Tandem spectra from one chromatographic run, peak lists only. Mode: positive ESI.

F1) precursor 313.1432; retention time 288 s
[65.0395,89],
[91.0554,742],
[149.0236,999],
[205.0843,364],
[239.0694,34],
[277.2227,74],
[295.2548,38],
[296.1904,152]

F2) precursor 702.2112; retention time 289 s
[73.0492,15],
[147.0638,17],
[149.0438,34],
[207.0329,33],
[221.0864,19],
[223.0631,151],
[250.9620,15],
[267.0005,102],
[268.9807,18],
[281.0516,205],
[285.0090,41],
[297.0809,98],
[299.0625,42],
[315.0934,45],
[324.9843,20],
[341.0191,274],
[353.9452,21],
[355.0711,735],
[359.0296,64],
[371.1034,645],
[415.0316,22],
[429.0895,453],
[445.1199,381],
[463.1391,18],
[519.1447,39],
[651.1492,21],
[667.1774,134],
[702.2122,999]

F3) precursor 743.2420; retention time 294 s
[59.0627,176],
[59.0718,35],
[352.3166,57],
[353.2354,330],
[413.2713,47],
[430.8445,48],
[468.9481,17],
[498.8349,34],
[516.8844,69],
[516.9201,139],
[532.8508,35],
[556.8595,36],
[569.0638,18],
[575.8327,73],
[578.9545,18],
[618.9760,57],
[620.7734,76],
[623.2726,95],
[664.8799,59],
[680.9376,60],
[708.4905,61],
[743.2313,999]

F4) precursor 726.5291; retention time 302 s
[60.0838,13],
[100.1152,116],
[102.1278,354],
[335.1189,125],
[342.7296,31],
[622.0762,41],
[666.1444,64],
[666.2956,85],
[726.5389,999]

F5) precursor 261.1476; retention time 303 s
[54.9875,26],
[98.9762,999],
[99.9788,262],
[116.9918,37],
[140.0022,240],
[141.0028,150],
[141.0368,41],
[158.0149,72],
[158.9963,324],
[159.0099,48],
[159.0323,273],
[159.0488,145],
[159.9707,29],
[159.9995,238],
[160.0355,211],
[178.0014,31],
[201.0243,141],
[201.0967,82],
[226.0668,69],
[226.1782,138]

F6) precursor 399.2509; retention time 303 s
[57.0728,36],
[83.0877,11],
[97.0995,8],
[98.9861,16],
[101.0979,17],
[143.0087,26],
[173.0936,31],
[174.9388,17],
[180.9777,37],
[188.9363,43],
[199.0744,157],
[214.9514,48],
[234.9023,16],
[234.9234,30],
[256.9633,90],
[258.9664,13],
[274.9782,87],
[279.0597,20],
[299.1601,230],
[299.1879,14],
[318.9738,28],
[338.9679,352],
[339.2294,29],
[357.0070,45],
[358.3737,7],
[363.2934,7],
[381.3175,74],
[382.3761,131],
[399.2473,999]

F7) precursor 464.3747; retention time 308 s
[74.0986,436],
[88.1143,56],
[149.0246,59],
[149.0497,62],
[177.0802,29],
[181.0140,44],
[198.9611,30],
[209.0074,23],
[222.9120,32],
[223.0643,80],
[225.0391,40],
[227.1922,41],
[233.0004,25],
[257.9627,26],
[274.0221,45],
[299.9255,37],
[326.9855,68],
[341.0163,40],
[342.0091,110],
[343.0201,220],
[360.0218,31],
[361.0294,31],
[361.0429,20],
[391.2816,53],
[417.3172,39],
[419.3282,33],
[429.1100,34],
[431.0898,101],
[446.3795,23],
[447.0846,51],
[447.1141,342],
[447.1462,23],
[447.1552,51],
[447.3467,165],
[447.3740,91],
[464.3771,999]

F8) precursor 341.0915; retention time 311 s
[59.0617,16],
[77.0392,6],
[91.0564,13],
[98.9742,20],
[152.0598,73],
[152.0728,17],
[158.9003,32],
[158.9977,17],
[160.9864,17],
[165.0691,100],
[167.0851,44],
[172.9417,9],
[179.0005,37],
[219.0244,20],
[221.0290,10],
[229.0428,138],
[238.9680,42],
[262.9338,22],
[281.0570,23],
[296.9566,78],
[298.9332,35],
[341.0918,999]

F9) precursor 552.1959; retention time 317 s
[73.0485,22],
[191.0006,24],
[207.0320,336],
[209.0105,57],
[223.0632,999],
[225.0427,209],
[265.0197,45],
[266.9982,77],
[281.0506,571],
[285.0081,27],
[297.0826,53],
[299.0608,125],
[313.1133,177],
[315.0933,27],
[324.9860,24],
[341.0175,262],
[355.0697,359],
[359.0289,59],
[371.1007,233],
[429.0881,465],
[445.1190,610],
[517.1577,26],
[535.1688,183],
[552.1951,387]

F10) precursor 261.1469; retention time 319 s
[54.9887,65],
[56.9674,44],
[71.9529,23],
[98.9761,999],
[98.9974,39],
[99.9788,408],
[101.0101,43],
[116.9859,127],
[117.9910,30],
[140.0008,180],
[140.0094,28],
[140.9631,28],
[141.0061,241],
[141.0406,123],
[157.0138,24],
[158.9951,244],
[159.0173,62],
[159.0350,121],
[159.0493,49],
[159.0634,59],
[159.9702,54],
[159.9987,222],
[160.0354,109],
[177.0053,99],
[177.0435,122],
[178.0122,117],
[178.0471,52],
[180.1788,47],
[200.0695,28],
[201.0219,66],
[201.0636,127],
[218.9827,40],
[219.0872,29],
[220.0618,23],
[226.1751,65],
[226.1889,41]

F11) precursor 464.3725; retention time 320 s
[73.0487,15],
[74.0988,410],
[85.0997,16],
[88.1105,25],
[117.0756,9],
[141.1627,16],
[149.0192,32],
[149.0253,37],
[149.0414,32],
[165.0413,17],
[167.0305,40],
[171.1446,23],
[172.9408,12],
[181.0110,35],
[207.0325,13],
[214.9507,32],
[223.0631,56],
[255.0259,21],
[256.0163,14],
[289.1824,67],
[299.9369,148],
[317.9542,16],
[340.0258,32],
[341.0171,85],
[342.9666,24],
[343.0163,57],
[361.0226,75],
[429.0910,118],
[429.1862,27],
[429.3719,100],
[431.0850,277],
[446.3641,18],
[447.1136,213],
[447.3235,92],
[447.3478,166],
[464.3774,999]

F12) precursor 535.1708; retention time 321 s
[73.0453,34],
[88.1083,25],
[89.1162,50],
[195.0427,37],
[223.0670,138],
[239.2409,41],
[240.2505,41],
[256.9633,512],
[274.9692,44],
[281.0476,44],
[308.8161,69],
[308.9116,46],
[350.9096,99],
[352.8708,74],
[354.9544,25],
[363.1647,75],
[370.9740,76],
[410.9903,107],
[414.8923,27],
[414.9500,999],
[432.9592,267],
[432.9811,27],
[451.0391,28],
[475.2874,86],
[490.9008,87],
[490.9759,87],
[500.3380,118],
[518.2329,30]

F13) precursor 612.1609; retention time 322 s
[207.0309,104],
[209.0102,23],
[223.0644,347],
[225.0424,73],
[265.0209,27],
[266.9984,82],
[281.0502,962],
[297.0822,736],
[299.0615,357],
[355.0700,999],
[371.1028,80],
[373.0779,122],
[400.9868,78],
[489.0525,68],
[505.0880,84],
[577.1257,51],
[595.1329,294],
[612.1614,905]

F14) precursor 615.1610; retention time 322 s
[207.0304,44],
[208.0308,40],
[223.0657,115],
[224.0658,120],
[225.0477,40],
[225.0623,114],
[226.0576,79],
[227.0386,61],
[266.0218,44],
[266.9975,40],
[281.0504,223],
[282.0522,266],
[283.0491,324],
[284.0497,193],
[297.0875,172],
[298.0857,185],
[299.0505,37],
[299.0824,360],
[300.0709,341],
[301.0590,57],
[301.0768,80],
[355.0699,116],
[356.0628,309],
[357.0700,313],
[358.0689,413],
[376.0857,66],
[390.9457,33],
[431.8995,34],
[450.9607,131],
[490.0553,46],
[492.0476,55],
[494.9478,37],
[508.0914,46],
[598.1168,146],
[598.1528,55],
[615.1636,999]

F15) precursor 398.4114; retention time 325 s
[59.0625,999],
[88.1146,27],
[101.0576,24],
[102.1253,40],
[113.1327,34],
[149.0254,65],
[150.0232,78],
[156.0387,33],
[174.0440,70],
[256.9610,21],
[338.9637,58],
[340.3597,739],
[381.2142,124],
[381.3410,31],
[381.3737,201],
[398.4097,467]

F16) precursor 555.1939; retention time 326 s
[221.0850,108],
[223.0656,96],
[224.0639,114],
[225.0579,201],
[266.9983,58],
[267.9990,48],
[268.9984,150],
[269.9953,61],
[281.0500,109],
[282.0487,157],
[283.0477,221],
[284.0498,116],
[288.0135,77],
[298.0819,57],
[299.0706,104],
[300.0680,56],
[300.0837,83],
[342.0279,75],
[343.0159,77],
[344.0109,100],
[355.0683,183],
[356.0728,334],
[357.0641,390],
[358.0670,623],
[361.0305,49],
[371.0985,172],
[372.1057,409],
[373.0995,516],
[374.0965,665],
[430.0966,51],
[432.0882,210],
[446.1219,112],
[447.1213,60],
[448.1192,407],
[538.1639,68],
[555.1953,999]

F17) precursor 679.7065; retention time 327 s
[339.2620,21],
[340.3569,999],
[341.3084,21],
[543.5026,36]

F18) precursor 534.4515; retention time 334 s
[88.1126,987],
[133.0881,54],
[143.1172,131],
[144.1259,125],
[267.1575,26],
[397.0387,332],
[409.0868,32],
[419.2287,32],
[439.1302,207],
[474.2747,34],
[499.2270,105],
[499.3926,70],
[517.2610,391],
[517.3397,71],
[534.4555,999]

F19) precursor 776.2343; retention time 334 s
[149.0444,14],
[207.0319,12],
[221.0842,11],
[223.0630,53],
[266.9976,46],
[281.0492,136],
[285.0095,16],
[297.0804,60],
[299.0613,37],
[341.0162,127],
[355.0690,401],
[359.0264,28],
[369.9144,11],
[371.0993,415],
[389.1113,23],
[415.0374,25],
[429.0868,217],
[445.1183,238],
[503.1041,130],
[519.1365,52],
[725.1531,12],
[741.1904,144],
[776.2283,999]

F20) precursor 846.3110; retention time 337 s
[88.1125,252],
[846.3134,999]

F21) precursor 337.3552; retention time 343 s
[59.0631,268],
[98.9766,247],
[149.0213,36],
[157.0156,126],
[201.0413,126],
[201.0495,50],
[209.1361,231],
[214.9532,173],
[216.9494,487],
[217.0033,70],
[217.0432,122],
[217.0740,87],
[232.9694,36],
[234.9590,172],
[256.9688,95],
[266.1915,251],
[274.9798,118],
[277.0060,118],
[279.0944,780],
[301.2306,41],
[319.2383,127],
[320.1781,42],
[320.2822,63],
[337.3569,999]

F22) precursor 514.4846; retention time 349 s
[57.0734,25],
[79.0587,43],
[81.0655,23],
[88.1127,473],
[107.0496,27],
[109.0650,127],
[113.0587,26],
[125.0584,22],
[135.0440,106],
[137.0586,112],
[139.0766,67],
[149.0251,30],
[153.0550,131],
[167.0698,52],
[181.0496,899],
[195.0615,29],
[199.0953,32],
[213.0754,356],
[227.0903,135],
[240.9516,30],
[410.1285,26],
[454.3157,28],
[465.3567,999],
[497.3830,631],
[497.4727,44],
[514.4846,284]

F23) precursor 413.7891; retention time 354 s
[90.8809,43],
[105.0680,16],
[162.9542,155],
[180.9522,61],
[184.0754,21],
[189.0159,21],
[264.2676,197],
[301.1371,508],
[353.9440,86],
[404.7826,92],
[413.7888,999]

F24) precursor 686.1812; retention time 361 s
[73.0473,20],
[147.0657,40],
[149.0443,30],
[207.0317,58],
[221.0841,70],
[223.0630,110],
[267.0013,16],
[281.0519,299],
[297.0806,160],
[299.0584,58],
[341.0193,163],
[355.0702,259],
[357.0539,19],
[359.0280,39],
[371.1048,36],
[373.0783,106],
[400.9838,120],
[415.0347,48],
[429.0867,191],
[431.0893,33],
[458.9519,17],
[460.9527,29],
[475.0007,312],
[489.0570,89],
[505.0850,46],
[563.0715,454],
[579.1049,670],
[637.0854,20],
[651.1418,315],
[669.1594,408],
[686.1815,999]

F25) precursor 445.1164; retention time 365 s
[139.1102,65],
[140.1149,97],
[147.0638,33],
[185.1201,354],
[186.1253,149],
[191.0005,38],
[207.0314,118],
[254.9386,306],
[280.9734,298],
[297.2396,142],
[298.9759,95],
[315.0037,462],
[340.9955,101],
[341.0168,999],
[359.0410,104],
[365.1630,52],
[384.8330,269],
[384.9728,161],
[427.3692,453],
[428.3093,57],
[428.3761,113],
[428.3888,496],
[429.0806,979],
[445.1126,462]

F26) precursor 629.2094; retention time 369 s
[223.0627,80],
[224.0621,47],
[225.0580,54],
[267.0044,44],
[268.9954,49],
[270.0005,25],
[281.0508,122],
[282.0515,145],
[283.0485,153],
[284.0492,119],
[297.0834,78],
[298.0821,96],
[299.0772,113],
[300.0778,85],
[316.1158,24],
[342.0175,57],
[343.0130,42],
[344.0154,48],
[355.0712,96],
[356.0706,159],
[357.0700,155],
[358.0674,175],
[371.1031,107],
[372.1031,205],
[373.0961,137],
[374.0972,175],
[430.0859,41],
[431.0900,47],
[432.0866,89],
[446.1204,65],
[447.1171,57],
[448.1143,137],
[521.1365,23],
[522.1365,171],
[612.1820,45],
[629.2133,999]

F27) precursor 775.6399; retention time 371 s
[184.0731,227],
[717.5893,999],
[775.6437,115]

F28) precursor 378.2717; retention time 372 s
[81.0718,14],
[86.0998,18],
[95.0854,6],
[104.1058,15],
[109.1041,13],
[118.9172,20],
[118.9294,7],
[136.9283,28],
[162.9462,138],
[180.9580,78],
[198.9622,14],
[222.0117,9],
[222.0249,14],
[240.0299,60],
[246.1455,20],
[256.9668,71],
[257.9662,51],
[259.1599,10],
[264.2680,128],
[275.9777,27],
[297.0098,11],
[303.2030,11],
[361.3045,24],
[367.9491,18],
[369.2683,296],
[378.2728,999]

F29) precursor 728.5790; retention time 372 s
[184.0746,275],
[516.5108,82],
[534.5110,58],
[556.4991,108],
[680.5023,367],
[699.0325,42],
[717.5899,999],
[718.5842,72],
[728.5751,622]

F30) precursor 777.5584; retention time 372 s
[184.0737,168],
[185.0763,71],
[556.5023,30],
[680.4890,44],
[680.5175,29],
[718.5919,127],
[719.5949,999],
[739.5585,78],
[739.5829,33],
[747.5594,74],
[756.4839,31],
[777.5551,82]

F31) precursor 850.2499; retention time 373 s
[221.0850,13],
[223.0616,39],
[266.9980,26],
[268.9755,9],
[281.0519,71],
[285.0105,10],
[295.1000,9],
[297.0821,33],
[299.0589,19],
[341.0182,86],
[355.0697,401],
[359.0286,22],
[371.0996,320],
[389.1147,10],
[415.0368,13],
[429.0878,133],
[445.1185,181],
[463.1362,10],
[503.1050,59],
[519.1372,40],
[577.1240,24],
[593.1517,18],
[799.1739,12],
[815.2117,179],
[850.2498,999]

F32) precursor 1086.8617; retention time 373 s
[184.0707,100],
[556.5078,50],
[680.4919,99],
[717.5924,584],
[718.5809,26],
[718.6143,36],
[729.0553,21],
[739.5704,539],
[740.5646,62],
[740.5988,21],
[820.1096,17],
[1086.8630,999]

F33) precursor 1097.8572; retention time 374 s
[184.0766,23],
[556.4812,24],
[556.5127,32],
[680.5024,214],
[717.5946,22],
[718.5817,38],
[719.6108,31],
[739.5699,999],
[740.5668,44],
[740.5981,26],
[1094.8767,44],
[1097.8545,758]

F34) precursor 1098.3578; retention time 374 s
[556.5082,64],
[680.4943,200],
[681.4775,34],
[717.5805,59],
[737.0706,20],
[739.5259,56],
[739.5724,999],
[740.5714,536],
[741.5701,31],
[1098.3665,803]

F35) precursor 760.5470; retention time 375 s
[184.0738,36],
[281.0489,11],
[429.0898,11],
[445.2007,28],
[516.5137,24],
[517.5165,11],
[534.5236,34],
[535.5249,12],
[579.5331,484],
[580.5370,261],
[581.3983,11],
[581.8941,27],
[715.4607,17],
[716.4520,15],
[716.5233,18],
[717.0251,50],
[743.5184,15],
[760.5421,999]

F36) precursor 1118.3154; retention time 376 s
[184.0730,160],
[717.5876,999],
[718.5898,92],
[739.5673,60],
[740.5691,55],
[1118.3311,629]

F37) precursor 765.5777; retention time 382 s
[579.5336,447],
[580.5378,999],
[748.5453,47]

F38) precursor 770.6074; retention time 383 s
[579.5339,156],
[580.5371,199],
[581.5406,999],
[753.5529,99]

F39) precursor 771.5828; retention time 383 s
[579.5316,41],
[580.5372,378],
[581.5385,359],
[582.5435,999],
[754.5569,107],
[771.5781,196]

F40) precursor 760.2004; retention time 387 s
[147.0647,34],
[149.0433,31],
[221.0840,95],
[281.0515,74],
[341.0216,37],
[355.0690,45],
[371.1016,35],
[415.0374,133],
[460.9521,287],
[475.0049,131],
[549.0233,315],
[579.5308,98],
[637.0911,999],
[653.1245,696],
[725.1644,63],
[743.1752,183],
[760.2008,687]

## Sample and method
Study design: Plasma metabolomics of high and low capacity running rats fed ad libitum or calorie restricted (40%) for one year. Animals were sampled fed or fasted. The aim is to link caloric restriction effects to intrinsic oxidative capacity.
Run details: run type: standard; method: reversed phase LC-QTOF; material: lipid standards
Data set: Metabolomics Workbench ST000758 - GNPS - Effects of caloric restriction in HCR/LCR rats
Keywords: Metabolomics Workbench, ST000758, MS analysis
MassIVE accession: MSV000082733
